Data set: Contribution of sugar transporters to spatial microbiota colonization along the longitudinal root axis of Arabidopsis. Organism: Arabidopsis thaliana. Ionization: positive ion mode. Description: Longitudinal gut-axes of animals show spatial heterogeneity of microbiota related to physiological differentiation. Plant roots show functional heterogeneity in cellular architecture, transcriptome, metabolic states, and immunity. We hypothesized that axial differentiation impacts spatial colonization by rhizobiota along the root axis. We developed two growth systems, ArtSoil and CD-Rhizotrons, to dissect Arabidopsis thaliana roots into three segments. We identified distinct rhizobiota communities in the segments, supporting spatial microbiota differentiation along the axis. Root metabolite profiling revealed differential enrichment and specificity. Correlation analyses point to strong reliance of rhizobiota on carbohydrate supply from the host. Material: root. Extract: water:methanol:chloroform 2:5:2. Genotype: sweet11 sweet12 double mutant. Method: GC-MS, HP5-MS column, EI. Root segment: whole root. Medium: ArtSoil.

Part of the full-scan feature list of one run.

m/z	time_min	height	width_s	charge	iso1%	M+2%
204.0	10.07	1.3e3	4	-	-	-
97.0	10.08	2.7e3	2	-	-	-
83.1	10.08	1.8e3	2	-	-	-
129.1	10.08	6.2e3	2	-	-	-
141.0	10.08	3.9e3	2	-	-	-
125.0	10.08	1.6e3	2	-	-	-
159.1	10.09	3.3e3	2	-	-	-
104.0	10.09	2.0e3	2	-	-	-
160.0	10.09	1.8e3	2	-	-	-
61.0	10.09	1.6e3	2	-	-	-
217.0	10.10	1.9e3	3	-	-	-
143.1	10.14	3.3e3	2	-	-	-
159.0	10.14	1.6e3	2	-	-	-
141.0	10.14	1.9e3	2	-	-	-
88.0	10.14	1.4e3	2	-	-	-
97.0	10.14	1.9e3	3	-	-	-
103.0	10.15	6.7e3	2	-	-	-
219.1	10.15	3.5e3	2	-	-	-
229.0	10.15	2.7e3	1	1	25	-
220.0	10.15	1.4e3	2	-	-	-
114.1	10.17	5.3e3	1	-	-	-
72.0	10.17	3.8e3	2	-	-	-
104.0	10.18	1.2e3	3	-	-	-
140.0	10.20	1.7e3	1	-	-	-
373.1	10.21	8.7e3	2	1	35	22
185.1	10.21	1.3e3	2	-	-	-
139.9	10.21	1.3e3	2	-	-	-
129.0	10.22	2.5e3	2	-	-	-
116.1	10.22	1.1e4	2	-	-	-
220.0	10.22	2.2e3	1	-	-	-
70.0	10.22	2.1e3	2	-	-	-
245.0	10.22	6.6e3	1	1	22	14
74.0	10.22	5.7e3	2	-	-	-
234.1	10.22	3.7e3	1	1	19	-
146.1	10.22	2.7e3	3	-	-	-
100.0	10.22	2.7e3	2	-	-	-
144.0	10.22	2.3e3	2	-	-	-
202.0	10.22	2.1e3	2	-	-	-
159.0	10.22	1.9e3	2	-	-	-
262.0	10.22	1.9e3	2	1	20	-
221.0	10.22	1.7e3	1	-	-	-
128.0	10.22	1.6e3	4	-	-	-
102.0	10.24	3.0e3	2	-	-	-
125.0	10.24	1.4e3	2	-	-	-
218.1	10.25	2.4e3	2	-	-	-
217.0	10.27	1.3e3	4	-	-	-
228.0	10.27	3.1e3	1	1	22	-
174.1	10.29	5.9e3	2	-	-	-
248.1	10.29	7.0e3	1	1	24	15
290.1	10.29	2.0e3	2	-	-	-
86.0	10.29	1.5e3	2	-	-	-
175.0	10.30	1.4e3	2	-	-	-
221.0	10.31	1.3e3	2	-	-	-
129.1	10.33	2.6e3	2	-	-	-
257.0	10.33	2.2e3	2	-	-	-
185.1	10.33	2.1e3	1	1	23	-
350.0	10.37	1.3e3	1	-	-	-
129.0	10.39	3.0e3	2	-	-	-
100.9	10.39	1.3e3	2	-	-	-
159.0	10.39	2.1e3	2	-	-	-
185.1	10.39	1.3e3	2	-	-	-
218.1	10.40	9.0e3	1	1	21	9
201.0	10.40	1.5e3	2	-	-	-
257.0	10.44	5.0e3	2	-	-	-
142.0	10.45	3.2e3	2	-	-	-
258.0	10.46	2.0e3	2	-	-	-
157.0	10.47	1.8e3	2	-	-	-
155.0	10.47	1.5e3	1	-	-	-
110.0	10.48	1.6e3	3	-	-	-
191.0	10.48	1.7e3	2	-	-	-
228.1	10.49	2.3e3	1	-	-	-
301.0	10.49	1.3e3	1	-	-	-
156.0	10.50	1.6e3	3	-	-	-
117.0	10.51	5.8e3	2	-	-	-
132.0	10.51	2.2e3	2	-	-	-
201.0	10.51	1.3e3	1	-	-	-
229.1	10.52	7.4e3	2	1	20	11
129.0	10.52	2.5e3	2	-	-	-
145.0	10.52	1.3e3	2	-	-	-
146.0	10.52	1.5e3	2	-	-	-
187.0	10.53	1.2e3	2	-	-	-
218.1	10.54	4.1e3	1	1	23	12
142.0	10.54	2.8e3	2	-	-	-
85.0	10.55	2.1e3	3	-	-	-
71.0	10.56	2.6e3	3	-	-	-
337.1	10.57	2.8e3	2	1	36	18
171.0	10.57	1.4e3	2	-	-	-
224.1	10.58	7.9e3	2	1	19	9
283.1	10.58	6.0e3	1	1	24	12
184.1	10.58	4.0e3	2	-	-	-
352.1	10.58	2.6e3	2	1	27	-
82.0	10.58	1.9e3	2	-	-	-
157.0	10.58	4.9e3	2	1	16	-
70.0	10.58	1.9e3	3	-	-	-
83.0	10.58	1.8e3	2	-	-	-
129.1	10.58	5.4e3	2	-	-	-
111.0	10.58	1.9e3	2	-	-	-
252.0	10.59	2.1e3	2	-	-	-
209.0	10.60	2.1e3	2	-	-	-
128.0	10.60	2.4e3	2	-	-	-
98.0	10.60	1.8e3	2	-	-	-
114.9	10.61	1.7e3	6	-	-	-
243.0	10.61	1.3e3	1	1	26	-
252.9	10.62	1.4e3	5	-	-	-
174.0	10.63	1.6e3	2	-	-	-
97.0	10.63	2.0e3	2	-	-	-
160.0	10.64	2.6e3	2	-	-	-
133.0	10.64	4.3e3	2	-	-	-
221.0	10.64	3.2e3	2	1	24	15
365.2	10.64	2.8e3	1	1	26	18
188.0	10.64	2.0e3	2	-	-	-
87.0	10.64	1.8e3	2	-	-	-
235.0	10.64	1.6e3	2	-	-	-
263.0	10.64	1.4e3	1	-	-	-
262.0	10.64	3.1e3	2	-	-	-
192.9	10.64	1.6e3	2	-	-	-
208.0	10.64	1.4e3	2	-	-	-
100.0	10.64	1.4e3	5	-	-	-
205.0	10.64	1.4e3	3	-	-	-
142.0	10.67	1.3e3	2	-	-	-
281.0	10.67	2.1e3	5	-	-	-
98.0	10.67	1.3e3	2	-	-	-
141.0	10.70	1.5e3	2	-	-	-
255.1	10.72	8.2e3	2	1	26	19
71.1	10.72	2.8e3	2	-	-	-
172.0	10.77	2.1e3	2	-	-	-
105.9	10.77	1.3e3	4	-	-	-
103.0	10.77	4.8e3	2	-	-	-
173.1	10.77	3.2e3	2	-	-	-
191.0	10.77	2.0e3	2	1	24	-
229.0	10.78	1.8e3	1	-	-	-
139.0	10.78	1.6e3	2	-	-	-
136.0	10.79	1.4e3	2	-	-	-
211.0	10.79	6.1e3	1	1	23	13
179.0	10.79	4.5e3	2	1	19	10
253.0	10.79	2.6e3	2	1	25	-
142.0	10.82	4.4e3	2	-	-	-
206.0	10.82	3.8e3	2	-	-	-
283.1	10.82	2.5e3	2	1	25	-
337.1	10.82	1.8e3	1	1	35	-
352.1	10.82	1.6e3	1	1	34	-
100.0	10.83	2.4e3	2	-	-	-
337.0	10.83	1.8e3	2	1	35	22
243.0	10.83	1.8e3	2	-	-	-
188.0	10.86	1.8e3	2	-	-	-
173.0	10.87	2.1e3	2	-	-	-
97.0	10.87	2.1e3	2	-	-	-
146.0	10.87	1.8e3	2	-	-	-
103.0	10.87	4.2e3	3	-	-	-
262.1	10.87	2.7e3	2	-	-	-
172.0	10.88	1.8e3	2	-	-	-
89.0	10.88	1.4e3	2	-	-	-
87.0	10.88	1.5e3	4	-	-	-
325.0	10.89	8.2e3	2	1	36	-
383.0	10.89	6.6e3	2	-	-	-
248.9	10.89	3.6e3	2	1	27	-
250.9	10.89	2.9e3	2	1	29	-
205.0	10.89	2.3e3	4	-	-	-
285.0	10.89	2.3e3	2	1	14	-
207.0	10.89	9.5e3	3	1	24	-
384.9	10.89	5.2e3	2	1	37	29
384.0	10.89	3.0e3	2	-	-	-
253.0	10.89	1.4e3	2	-	-	-
224.0	10.89	1.4e3	2	-	-	-
296.9	10.89	1.3e3	2	1	27	-
330.9	10.89	1.3e3	2	1	26	-
368.9	10.89	1.3e3	2	-	-	-
487.0	10.90	1.8e3	2	-	-	-
294.9	10.90	1.4e3	2	-	-	-
271.0	10.90	7.2e3	2	1	23	10
98.0	10.91	3.0e3	2	-	-	-
200.0	10.91	1.7e3	2	-	-	-
71.1	10.91	5.2e3	2	-	-	-
113.0	10.91	1.6e3	3	-	-	-
85.1	10.92	4.0e3	3	-	-	-
70.0	10.92	2.6e3	3	-	-	-
151.0	10.92	2.4e3	2	-	-	-
72.1	10.92	8.9e3	2	-	-	-
116.0	10.92	3.8e3	2	-	-	-
115.0	10.92	3.1e3	2	-	-	-
99.0	10.92	3.1e3	2	-	-	-
132.0	10.92	3.0e3	2	-	-	-
306.1	10.93	1.0e4	2	-	-	-
319.1	10.93	9.8e3	2	1	26	15
143.0	10.93	9.1e3	2	1	19	26
134.0	10.93	7.2e3	2	-	-	-
305.1	10.93	6.8e3	2	-	-	-
135.0	10.93	4.1e3	2	1	19	-
203.0	10.93	3.9e3	2	-	-	-
204.0	10.93	3.0e3	2	-	-	-
61.0	10.93	2.3e3	2	-	-	-
260.0	10.93	2.1e3	2	-	-	-
155.0	10.93	1.9e3	2	-	-	-
105.0	10.93	1.7e3	3	-	-	-
129.0	10.93	5.2e3	4	-	-	-
163.0	10.93	2.3e3	2	1	19	-
291.1	10.93	1.3e3	2	-	-	-
141.0	10.93	1.3e3	3	-	-	-
84.0	10.95	3.4e3	2	-	-	-
209.0	10.95	1.9e3	3	1	22	-
